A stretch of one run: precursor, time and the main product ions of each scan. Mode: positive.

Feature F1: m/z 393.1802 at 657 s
#m/z|int
172.115|53
187.058|58
226.950|51
321.208|60
327.219|47
347.268|50
390.202|57
390.300|48
390.343|54
391.279|100

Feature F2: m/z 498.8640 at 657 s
#m/z|int
158.966|21
175.016|21
226.952|100
227.955|15
362.923|13
455.144|14
455.313|93
456.314|35
457.321|13
497.357|14

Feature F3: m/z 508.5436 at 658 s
#m/z|int
371.156|34
437.259|26
441.294|100
442.298|41
465.360|27
471.100|44
505.329|30
505.377|34
506.340|37
506.381|27

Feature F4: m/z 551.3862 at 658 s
#m/z|int
194.125|64
225.142|42
239.119|60
263.160|90
303.264|69
474.406|100
481.261|46
505.420|38
507.343|41
549.449|38

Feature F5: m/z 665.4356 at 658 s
#m/z|int
202.084|100
203.087|16
226.949|11
265.963|10
311.294|11
345.261|13
348.250|26
351.216|15
662.490|9
663.427|9

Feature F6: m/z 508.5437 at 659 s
#m/z|int
172.115|47
190.102|47
307.951|49
437.280|51
438.233|58
441.296|84
442.293|100
467.360|52
471.101|60
505.326|85

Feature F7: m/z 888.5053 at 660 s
#m/z|int
441.300|10
455.312|100
456.314|26
531.240|10
549.248|8
591.260|26
608.265|14
609.267|54
610.271|13
886.603|9

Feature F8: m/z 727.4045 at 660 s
#m/z|int
180.098|50
226.955|38
269.162|32
352.244|100
374.251|30
592.794|36
657.383|43
685.433|58
725.422|42
725.518|32

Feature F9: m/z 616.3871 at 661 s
#m/z|int
105.072|39
136.114|36
150.128|32
176.102|34
330.201|51
462.334|67
582.430|33
613.343|100
614.343|64
614.461|47

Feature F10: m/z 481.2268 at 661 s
#m/z|int
209.115|9
217.128|9
270.139|8
312.091|9
339.252|9
441.296|100
442.303|12
448.788|8
478.794|8
479.533|8

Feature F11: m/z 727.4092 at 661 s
#m/z|int
137.119|70
265.149|48
294.943|57
325.196|46
352.249|78
353.253|47
374.230|56
413.297|49
685.434|100
686.455|53

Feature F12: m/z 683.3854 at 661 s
#m/z|int
158.966|50
330.202|27
352.251|96
353.256|100
354.251|48
379.921|29
447.899|27
488.350|30
520.362|29
680.550|45

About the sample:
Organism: Cyanobacteria
Instrument: maXis
Preparation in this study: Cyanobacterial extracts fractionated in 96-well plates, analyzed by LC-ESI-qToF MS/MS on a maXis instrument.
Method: LC-ESI-qToF MS/MS, maXis
Project: Cyanobacteria
MassIVE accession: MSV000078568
